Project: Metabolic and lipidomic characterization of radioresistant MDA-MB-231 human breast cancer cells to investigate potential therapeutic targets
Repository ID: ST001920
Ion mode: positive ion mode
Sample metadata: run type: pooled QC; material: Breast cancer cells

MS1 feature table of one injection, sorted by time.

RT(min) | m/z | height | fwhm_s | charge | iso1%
1.05 | 798.9 | 2.0e4 | 6 | - | -
1.05 | 720.3 | 3.0e4 | 4 | 1 | 65
1.05 | 831.9 | 1.6e4 | 4 | - | -
1.05 | 1009.1 | 2.6e4 | 6 | - | -
1.05 | 594.5 | 2.5e4 | 7 | - | -
1.06 | 721.4 | 2.3e4 | 11 | 1 | 44
1.06 | 704.3 | 1.9e4 | 8 | - | -
1.06 | 896.1 | 1.9e4 | 1 | - | -
1.06 | 823.8 | 1.7e4 | 5 | - | -
1.06 | 609.4 | 1.7e4 | 3 | - | -
1.06 | 607.1 | 1.6e4 | 17 | - | -
1.06 | 607.7 | 1.5e4 | 6 | - | -
1.06 | 1075.1 | 1.5e4 | 2 | - | -
1.06 | 577.0 | 2.2e4 | 1 | - | -
1.06 | 810.6 | 1.6e4 | 2 | - | -
1.06 | 758.3 | 3.1e4 | 10 | - | -
1.06 | 625.2 | 2.0e4 | 3 | - | -
1.06 | 579.1 | 1.8e4 | 2 | - | -
1.06 | 641.1 | 1.7e4 | 4 | - | -
1.06 | 1039.0 | 1.7e4 | 4 | - | -
1.06 | 685.3 | 1.6e4 | 5 | - | -
1.06 | 815.0 | 1.9e4 | 6 | - | -
1.06 | 798.5 | 1.9e4 | 9 | - | -
1.06 | 718.6 | 1.8e4 | 1 | - | -
1.06 | 733.7 | 1.8e4 | 1 | - | -
1.06 | 1168.2 | 1.6e4 | 5 | - | -
1.06 | 598.8 | 1.6e4 | 2 | 1 | 61
1.06 | 769.3 | 1.5e4 | 5 | - | -
1.06 | 748.4 | 1.5e4 | 5 | - | -
1.06 | 640.1 | 1.5e4 | 5 | - | -
1.06 | 824.9 | 1.5e4 | 5 | - | -
1.06 | 816.7 | 2.4e4 | 8 | - | -
1.06 | 832.9 | 2.1e4 | 3 | - | -
1.06 | 792.3 | 1.7e4 | 4 | - | -
1.06 | 830.4 | 1.7e4 | 4 | - | -
1.06 | 791.1 | 1.6e4 | 5 | - | -
1.06 | 504.5 | 1.5e4 | 6 | - | -
1.07 | 704.6 | 2.3e4 | 5 | 1 | 44
1.07 | 774.4 | 2.0e4 | 9 | - | -
1.07 | 811.4 | 1.8e4 | 5 | - | -
1.07 | 812.4 | 1.6e4 | 3 | - | -
1.07 | 824.3 | 1.5e4 | 9 | - | -
1.07 | 796.4 | 2.2e4 | 1 | - | -
1.07 | 579.9 | 1.6e4 | 4 | - | -
1.07 | 706.4 | 1.6e4 | 8 | - | -
1.07 | 1069.5 | 1.6e4 | 3 | - | -
1.07 | 718.1 | 1.6e4 | 2 | - | -
1.07 | 606.6 | 1.5e4 | 3 | - | -
1.07 | 1035.8 | 2.1e4 | 5 | - | -
1.07 | 593.6 | 1.7e4 | 6 | - | -
1.07 | 772.5 | 1.6e4 | 7 | 1 | 70
1.07 | 784.6 | 3.1e4 | 9 | - | -
1.07 | 563.3 | 3.0e4 | 1 | 1 | 58
1.07 | 782.5 | 2.7e4 | 6 | - | -
1.07 | 895.5 | 2.6e4 | 9 | 1 | 73
1.07 | 576.7 | 2.3e4 | 6 | - | -
1.07 | 1036.3 | 2.0e4 | 3 | - | -
1.07 | 840.3 | 1.9e4 | 3 | - | -
1.07 | 795.6 | 1.8e4 | 13 | - | -
1.07 | 830.6 | 1.7e4 | 10 | - | -
1.07 | 944.0 | 1.6e4 | 6 | 1 | 54
1.07 | 806.5 | 1.6e4 | 2 | - | -
1.08 | 611.2 | 3.1e4 | 11 | - | -
1.08 | 746.5 | 2.8e4 | 6 | - | -
1.08 | 562.8 | 2.5e4 | 3 | - | -
1.08 | 734.2 | 2.1e4 | 3 | - | -
1.08 | 798.9 | 1.9e4 | 22 | - | -
1.08 | 959.2 | 1.8e4 | 1 | - | -
1.08 | 641.2 | 1.7e4 | 9 | - | -
1.08 | 624.5 | 1.6e4 | 6 | - | -
1.08 | 896.9 | 1.5e4 | 2 | - | -
1.08 | 833.5 | 3.3e4 | 1 | - | -
1.08 | 610.2 | 2.7e4 | 6 | - | -
1.08 | 800.1 | 2.5e4 | 2 | - | -
1.08 | 758.1 | 2.3e4 | 4 | - | -
1.08 | 832.4 | 2.1e4 | 7 | - | -
1.08 | 796.0 | 1.6e4 | 4 | - | -
1.08 | 600.6 | 1.5e4 | 3 | - | -
1.08 | 762.9 | 1.5e4 | 2 | - | -
1.08 | 687.1 | 1.5e4 | 6 | - | -
1.08 | 758.5 | 3.1e4 | 16 | - | -
1.08 | 817.0 | 2.6e4 | 5 | - | -
1.08 | 1014.5 | 1.9e4 | 3 | - | -
1.08 | 585.3 | 1.9e4 | 3 | - | -
1.08 | 610.5 | 3.0e4 | 12 | - | -
1.08 | 832.9 | 2.6e4 | 2 | - | -
1.08 | 768.4 | 2.1e4 | 6 | - | -
1.08 | 834.8 | 1.7e4 | 7 | - | -
1.09 | 814.2 | 1.9e4 | 6 | - | -
1.09 | 1168.4 | 1.8e4 | 1 | - | -
1.09 | 676.0 | 1.6e4 | 4 | - | -
1.09 | 533.1 | 1.5e4 | 3 | - | -
1.09 | 616.1 | 1.5e4 | 5 | - | -
1.09 | 789.4 | 3.0e4 | 2 | 1 | 60
1.09 | 783.4 | 1.9e4 | 8 | - | -
1.09 | 822.6 | 1.8e4 | 9 | - | -
1.09 | 796.6 | 1.7e4 | 4 | - | -
1.09 | 792.3 | 1.5e4 | 4 | - | -
1.09 | 735.5 | 1.5e4 | 8 | - | -
1.09 | 594.9 | 3.2e4 | 14 | - | -
1.09 | 1013.9 | 2.2e4 | 3 | - | -
1.09 | 598.5 | 1.8e4 | 6 | - | -
1.09 | 642.1 | 1.6e4 | 2 | - | -
1.09 | 1068.8 | 1.7e4 | 4 | - | -
1.09 | 623.3 | 1.5e4 | 6 | - | -
1.09 | 797.1 | 1.9e4 | 2 | - | -
1.09 | 834.1 | 1.7e4 | 7 | - | -
1.10 | 563.2 | 3.2e4 | 5 | 1 | 55
1.10 | 800.2 | 3.1e4 | 3 | - | -
1.10 | 585.0 | 2.1e4 | 8 | - | -
1.10 | 612.2 | 2.0e4 | 9 | - | -
1.10 | 627.5 | 1.9e4 | 3 | 1 | 53
1.10 | 1055.0 | 1.8e4 | 3 | 1 | 63
1.10 | 684.0 | 1.7e4 | 8 | - | -
1.10 | 612.6 | 1.7e4 | 8 | - | -
1.10 | 1039.3 | 1.5e4 | 10 | - | -
1.10 | 818.0 | 2.8e4 | 7 | - | -
1.10 | 532.1 | 2.6e4 | 4 | - | -
1.10 | 734.5 | 2.4e4 | 6 | - | -
1.10 | 576.2 | 2.2e4 | 12 | - | -
1.10 | 577.8 | 1.9e4 | 5 | - | -
1.10 | 480.5 | 1.7e4 | 4 | - | -
1.10 | 844.6 | 1.5e4 | 1 | - | -
1.10 | 720.0 | 2.3e4 | 1 | - | -
1.10 | 611.9 | 2.1e4 | 10 | - | -
1.10 | 718.5 | 1.9e4 | 1 | - | -
1.10 | 789.9 | 1.9e4 | 1 | 1 | 75
1.10 | 1034.6 | 1.7e4 | 6 | - | -
1.10 | 812.9 | 1.5e4 | 6 | - | -
1.10 | 1168.0 | 1.5e4 | 4 | - | -
1.10 | 746.7 | 2.3e4 | 2 | - | -
1.10 | 1028.4 | 2.2e4 | 1 | - | -
1.10 | 609.2 | 1.9e4 | 2 | - | -
1.10 | 1036.6 | 1.9e4 | 6 | - | -
1.10 | 798.7 | 1.8e4 | 8 | - | -
1.10 | 836.4 | 1.7e4 | 2 | - | -
1.10 | 794.4 | 1.6e4 | 5 | - | -
1.10 | 795.7 | 1.5e4 | 1 | - | -
1.10 | 734.5 | 2.5e4 | 5 | - | -
1.10 | 576.4 | 2.3e4 | 6 | - | -
1.10 | 596.2 | 2.2e4 | 7 | - | -
1.10 | 734.3 | 2.1e4 | 2 | - | -
1.10 | 624.6 | 1.8e4 | 8 | - | -
1.10 | 1041.7 | 1.6e4 | 1 | - | -
1.10 | 780.5 | 1.6e4 | 7 | - | -
1.10 | 596.7 | 1.5e4 | 2 | - | -
1.11 | 759.1 | 2.7e4 | 7 | - | -
1.11 | 685.0 | 2.0e4 | 7 | - | -
1.11 | 614.6 | 1.7e4 | 8 | - | -
1.11 | 752.4 | 1.5e4 | 7 | - | -
1.11 | 608.7 | 2.4e4 | 6 | - | -
1.11 | 986.3 | 1.7e4 | 5 | - | -
1.11 | 825.7 | 1.6e4 | 1 | - | -
1.11 | 616.8 | 1.7e4 | 10 | - | -
1.11 | 718.4 | 2.4e4 | 5 | - | -
1.11 | 643.0 | 2.1e4 | 6 | - | -
1.11 | 798.2 | 1.9e4 | 9 | - | -
1.11 | 757.8 | 1.8e4 | 4 | - | -
1.11 | 831.1 | 1.5e4 | 11 | - | -
1.11 | 610.5 | 2.8e4 | 6 | - | -
1.11 | 624.9 | 2.1e4 | 9 | - | -
1.11 | 606.9 | 1.6e4 | 2 | - | -
1.11 | 706.7 | 1.6e4 | 2 | - | -
1.11 | 943.8 | 1.6e4 | 2 | - | -
1.11 | 776.3 | 1.6e4 | 2 | - | -
1.11 | 591.7 | 1.5e4 | 3 | - | -
1.11 | 826.0 | 1.5e4 | 7 | 1 | 65
1.12 | 578.9 | 2.6e4 | 6 | - | -
1.12 | 703.4 | 2.2e4 | 5 | - | -
1.12 | 748.4 | 2.0e4 | 9 | - | -
1.12 | 790.3 | 1.7e4 | 3 | - | -
1.12 | 685.1 | 1.6e4 | 6 | - | -
1.12 | 797.3 | 1.6e4 | 9 | - | -
1.12 | 811.1 | 1.6e4 | 6 | - | -
1.12 | 531.7 | 1.5e4 | 2 | - | -
1.12 | 782.6 | 2.4e4 | 5 | - | -
1.12 | 768.4 | 2.2e4 | 5 | 1 | 54
1.12 | 704.4 | 1.9e4 | 4 | - | -
1.12 | 894.6 | 1.6e4 | 4 | - | -
1.12 | 823.2 | 1.6e4 | 6 | - | -
1.12 | 770.4 | 1.5e4 | 6 | - | -
1.12 | 746.4 | 2.7e4 | 6 | 1 | 65
1.12 | 985.2 | 2.3e4 | 6 | - | -
1.12 | 896.3 | 2.1e4 | 5 | - | -
1.12 | 834.4 | 1.7e4 | 7 | - | -
1.12 | 592.7 | 2.8e4 | 4 | - | -
1.12 | 799.6 | 2.2e4 | 9 | - | -
1.12 | 808.4 | 2.0e4 | 12 | - | -
1.12 | 1040.2 | 1.9e4 | 10 | - | -
1.12 | 832.0 | 1.8e4 | 8 | - | -
1.12 | 1027.4 | 1.5e4 | 4 | - | -
1.12 | 563.0 | 3.3e4 | 4 | - | -
1.12 | 1014.1 | 2.5e4 | 7 | 1 | 78
1.12 | 532.2 | 2.3e4 | 3 | - | -
1.12 | 812.3 | 1.6e4 | 10 | - | -
1.12 | 810.1 | 1.6e4 | 2 | - | -
1.13 | 784.0 | 2.2e4 | 5 | - | -
1.13 | 679.9 | 1.6e4 | 5 | - | -
1.13 | 796.9 | 1.6e4 | 8 | - | -
1.13 | 791.1 | 1.5e4 | 8 | - | -
1.13 | 759.7 | 2.1e4 | 1 | - | -
1.13 | 508.6 | 2.0e4 | 5 | - | -
1.13 | 592.0 | 1.9e4 | 6 | - | -
1.13 | 833.3 | 1.9e4 | 4 | - | -
1.13 | 565.3 | 1.5e4 | 2 | - | -
1.13 | 752.2 | 1.5e4 | 3 | - | -
1.13 | 733.5 | 2.6e4 | 9 | - | -
1.13 | 609.0 | 2.5e4 | 1 | - | -
1.13 | 1008.8 | 2.5e4 | 3 | - | -
1.13 | 720.8 | 2.3e4 | 2 | - | -
1.13 | 985.1 | 1.9e4 | 5 | 1 | 78
1.13 | 775.3 | 1.8e4 | 7 | - | -
1.13 | 812.3 | 1.5e4 | 6 | - | -
1.13 | 836.0 | 1.5e4 | 2 | - | -
1.13 | 789.1 | 3.5e4 | 5 | - | -
1.13 | 593.0 | 2.3e4 | 5 | - | -
1.13 | 614.8 | 2.0e4 | 16 | - | -
1.13 | 815.2 | 2.0e4 | 7 | - | -
1.13 | 593.9 | 1.8e4 | 2 | - | -
1.13 | 680.0 | 1.7e4 | 3 | - | -
1.14 | 611.0 | 2.9e4 | 9 | - | -
1.14 | 825.0 | 2.0e4 | 10 | - | -
1.14 | 1033.5 | 1.9e4 | 30 | 1 | 87
1.14 | 626.8 | 1.9e4 | 6 | - | -
1.14 | 535.1 | 1.8e4 | 4 | - | -
1.14 | 960.8 | 1.7e4 | 1 | - | -
1.14 | 823.0 | 1.7e4 | 9 | - | -
1.14 | 826.4 | 1.5e4 | 6 | - | -
1.14 | 784.5 | 3.0e4 | 6 | - | -
1.14 | 785.4 | 2.4e4 | 6 | - | -
1.14 | 703.7 | 2.2e4 | 5 | - | -
1.14 | 795.5 | 1.8e4 | 4 | - | -
1.14 | 613.1 | 1.7e4 | 2 | - | -
1.14 | 1035.9 | 1.7e4 | 3 | - | -
1.14 | 735.6 | 1.7e4 | 4 | - | -
1.14 | 785.7 | 2.5e4 | 0 | - | -
1.14 | 1168.3 | 2.0e4 | 6 | - | -
1.14 | 684.8 | 1.7e4 | 2 | - | -
1.14 | 798.3 | 1.6e4 | 5 | - | -
1.14 | 769.4 | 1.6e4 | 6 | - | -
1.14 | 1085.9 | 1.5e4 | 1 | - | -
1.14 | 792.4 | 1.5e4 | 8 | 1 | 80
1.14 | 799.9 | 2.3e4 | 1 | - | -
1.14 | 817.8 | 2.0e4 | 2 | - | -
1.14 | 508.6 | 1.9e4 | 2 | - | -
1.14 | 744.4 | 1.7e4 | 5 | 1 | 64
1.14 | 768.3 | 1.7e4 | 2 | - | -
1.14 | 766.3 | 1.6e4 | 8 | - | -
1.14 | 1060.8 | 1.5e4 | 1 | - | -
1.14 | 783.5 | 1.9e4 | 9 | - | -
1.14 | 640.7 | 1.6e4 | 12 | - | -
1.14 | 780.3 | 1.6e4 | 2 | - | -
1.14 | 596.2 | 1.5e4 | 3 | - | -
1.15 | 823.6 | 2.4e4 | 4 | - | -
1.15 | 832.1 | 2.1e4 | 6 | - | -
1.15 | 562.7 | 2.1e4 | 1 | - | -
1.15 | 797.8 | 1.8e4 | 9 | - | -
1.15 | 763.1 | 1.6e4 | 3 | - | -
1.15 | 703.4 | 1.9e4 | 3 | - | -
1.15 | 684.2 | 1.9e4 | 3 | 1 | 63
1.15 | 730.3 | 1.6e4 | 6 | - | -
1.15 | 522.5 | 1.5e4 | 13 | - | -
1.15 | 1169.1 | 1.5e4 | 7 | - | -
1.15 | 817.4 | 2.1e4 | 2 | - | -
1.15 | 1034.8 | 2.0e4 | 9 | 1 | 85
1.15 | 1039.2 | 1.5e4 | 2 | - | -
1.15 | 822.4 | 1.6e4 | 5 | - | -
1.15 | 532.1 | 3.1e4 | 4 | - | -
1.15 | 608.8 | 2.4e4 | 11 | - | -
1.16 | 810.5 | 2.4e4 | 9 | 1 | 52
1.16 | 719.5 | 1.8e4 | 8 | - | -
1.16 | 831.4 | 1.7e4 | 11 | - | -
1.16 | 706.4 | 2.0e4 | 7 | - | -
1.16 | 834.6 | 1.8e4 | 14 | - | -
1.16 | 598.6 | 1.6e4 | 10 | - | -
1.16 | 910.1 | 1.5e4 | 2 | - | -
1.16 | 1072.6 | 1.5e4 | 1 | - | -
1.16 | 762.6 | 2.2e4 | 1 | - | -
1.16 | 768.6 | 2.2e4 | 1 | - | -
1.16 | 1169.3 | 1.9e4 | 8 | - | -
1.16 | 676.1 | 1.5e4 | 7 | - | -
1.16 | 774.3 | 1.5e4 | 1 | - | -
1.16 | 757.9 | 2.4e4 | 4 | - | -
1.16 | 792.4 | 2.0e4 | 6 | 1 | 71
1.16 | 1095.5 | 1.7e4 | 1 | - | -
1.16 | 986.1 | 1.6e4 | 9 | - | -
1.16 | 677.2 | 1.6e4 | 7 | 1 | 56
1.16 | 626.5 | 2.0e4 | 6 | - | -
1.16 | 585.1 | 1.8e4 | 4 | - | -
1.16 | 596.2 | 1.8e4 | 4 | - | -
1.16 | 1007.4 | 1.5e4 | 5 | - | -
1.17 | 734.7 | 2.3e4 | 2 | - | -
1.17 | 775.6 | 1.6e4 | 2 | - | -
1.17 | 772.4 | 1.5e4 | 14 | - | -
1.17 | 794.5 | 1.5e4 | 10 | - | -
1.17 | 814.6 | 2.4e4 | 7 | - | -
1.17 | 808.6 | 2.0e4 | 13 | - | -
1.17 | 810.5 | 2.0e4 | 7 | - | -
1.17 | 639.3 | 1.8e4 | 1 | - | -
1.17 | 623.8 | 1.8e4 | 1 | - | -
1.17 | 600.9 | 1.7e4 | 6 | - | -
1.17 | 747.1 | 1.6e4 | 6 | - | -
1.17 | 608.2 | 2.4e4 | 9 | - | -
1.17 | 592.4 | 2.2e4 | 4 | - | -
1.17 | 532.5 | 2.1e4 | 1 | - | -
1.17 | 613.0 | 1.7e4 | 3 | - | -
1.17 | 704.4 | 1.7e4 | 4 | - | -
1.17 | 590.8 | 1.5e4 | 7 | - | -
1.17 | 687.2 | 1.5e4 | 2 | - | -
1.17 | 746.5 | 2.4e4 | 6 | - | -
1.17 | 615.1 | 2.1e4 | 8 | - | -
1.17 | 774.8 | 2.0e4 | 14 | - | -
1.17 | 625.9 | 1.7e4 | 7 | - | -
1.17 | 564.4 | 1.6e4 | 1 | - | -
1.17 | 897.4 | 1.5e4 | 2 | - | -
1.17 | 770.6 | 1.5e4 | 3 | - | -
1.17 | 782.9 | 1.9e4 | 3 | - | -
1.17 | 986.6 | 1.8e4 | 3 | - | -
1.17 | 823.2 | 1.7e4 | 2 | - | -
1.17 | 703.0 | 1.7e4 | 3 | - | -
1.17 | 776.1 | 1.6e4 | 6 | - | -
1.17 | 805.9 | 1.5e4 | 4 | - | -
1.18 | 762.1 | 3.0e4 | 2 | - | -
1.18 | 1014.2 | 2.4e4 | 7 | 1 | 43
1.18 | 531.9 | 2.2e4 | 1 | - | -
1.18 | 576.8 | 2.1e4 | 14 | - | -
1.18 | 823.9 | 1.7e4 | 21 | - | -
1.18 | 1034.0 | 1.7e4 | 5 | - | -
1.18 | 837.1 | 1.6e4 | 4 | - | -
1.18 | 811.6 | 1.5e4 | 7 | - | -
1.18 | 1019.3 | 1.5e4 | 1 | - | -
1.18 | 720.4 | 3.5e4 | 5 | - | -
1.18 | 800.0 | 3.1e4 | 5 | - | -
1.18 | 762.3 | 2.7e4 | 14 | - | -
1.18 | 895.9 | 2.7e4 | 6 | - | -
1.18 | 782.5 | 2.5e4 | 6 | - | -
1.18 | 894.8 | 2.3e4 | 6 | - | -
1.18 | 820.9 | 2.2e4 | 11 | - | -
1.18 | 564.0 | 2.0e4 | 6 | - | -
1.18 | 809.5 | 1.6e4 | 10 | - | -
1.18 | 676.3 | 1.5e4 | 4 | - | -
1.18 | 1145.0 | 1.5e4 | 1 | - | -
1.18 | 610.8 | 3.2e4 | 10 | - | -
1.18 | 782.3 | 1.7e4 | 1 | - | -
1.18 | 797.2 | 1.6e4 | 9 | - | -
1.18 | 537.1 | 1.5e4 | 4 | - | -
1.18 | 1008.8 | 3.1e4 | 1 | - | -
1.18 | 578.6 | 2.7e4 | 4 | - | -
1.18 | 641.0 | 1.8e4 | 6 | - | -
1.18 | 612.2 | 1.8e4 | 13 | - | -
1.18 | 1032.6 | 1.5e4 | 2 | - | -
1.18 | 504.6 | 1.5e4 | 6 | - | -
1.18 | 784.7 | 3.5e4 | 11 | - | -
1.18 | 609.9 | 3.0e4 | 9 | - | -
1.18 | 592.8 | 2.3e4 | 5 | - | -
1.18 | 809.7 | 1.9e4 | 2 | - | -
1.18 | 627.9 | 1.7e4 | 7 | - | -
1.18 | 1042.0 | 1.5e4 | 7 | - | -
1.18 | 773.0 | 1.5e4 | 10 | - | -
1.19 | 818.2 | 3.4e4 | 3 | - | -
1.19 | 578.3 | 2.3e4 | 1 | - | -
1.19 | 815.6 | 2.1e4 | 12 | - | -
1.19 | 1034.9 | 2.1e4 | 9 | 1 | 99
1.19 | 836.0 | 1.5e4 | 6 | - | -
1.19 | 895.1 | 2.1e4 | 3 | - | -
1.19 | 579.1 | 2.1e4 | 2 | - | -
1.19 | 824.6 | 1.8e4 | 6 | - | -
1.19 | 591.0 | 1.6e4 | 12 | - | -
1.19 | 769.3 | 1.6e4 | 4 | - | -
1.19 | 591.1 | 1.5e4 | 1 | - | -
1.19 | 1053.7 | 1.5e4 | 1 | 1 | 88
1.19 | 1009.3 | 3.2e4 | 8 | - | -
1.19 | 762.6 | 2.6e4 | 3 | - | -
1.19 | 1015.2 | 1.7e4 | 1 | - | -
1.19 | 719.4 | 1.5e4 | 10 | - | -
1.19 | 1036.3 | 2.1e4 | 12 | - | -
1.19 | 1168.1 | 1.9e4 | 1 | - | -
1.19 | 783.4 | 1.7e4 | 5 | - | -
1.19 | 593.7 | 1.7e4 | 1 | - | -
1.19 | 766.4 | 1.5e4 | 6 | - | -
1.19 | 805.0 | 2.3e4 | 7 | - | -
1.19 | 594.1 | 2.3e4 | 4 | - | -
1.19 | 986.3 | 2.1e4 | 2 | - | -
1.19 | 985.2 | 2.0e4 | 10 | - | -
1.19 | 704.2 | 1.8e4 | 4 | - | -
1.19 | 522.9 | 1.7e4 | 3 | - | -
1.19 | 580.7 | 1.6e4 | 8 | - | -
1.19 | 791.8 | 1.5e4 | 1 | - | -
1.19 | 833.5 | 1.5e4 | 2 | - | -
1.20 | 1010.3 | 3.5e4 | 2 | - | -
1.20 | 733.4 | 3.2e4 | 8 | - | -
1.20 | 895.7 | 2.8e4 | 12 | 1 | 69
1.20 | 748.7 | 2.2e4 | 1 | - | -
1.20 | 768.3 | 2.2e4 | 4 | - | -
1.20 | 577.6 | 2.2e4 | 14 | - | -
1.20 | 685.0 | 1.9e4 | 2 | - | -
1.20 | 796.6 | 1.9e4 | 6 | - | -
1.20 | 623.0 | 1.6e4 | 4 | - | -
1.20 | 785.3 | 3.0e4 | 14 | - | -
1.20 | 564.2 | 2.2e4 | 3 | - | -
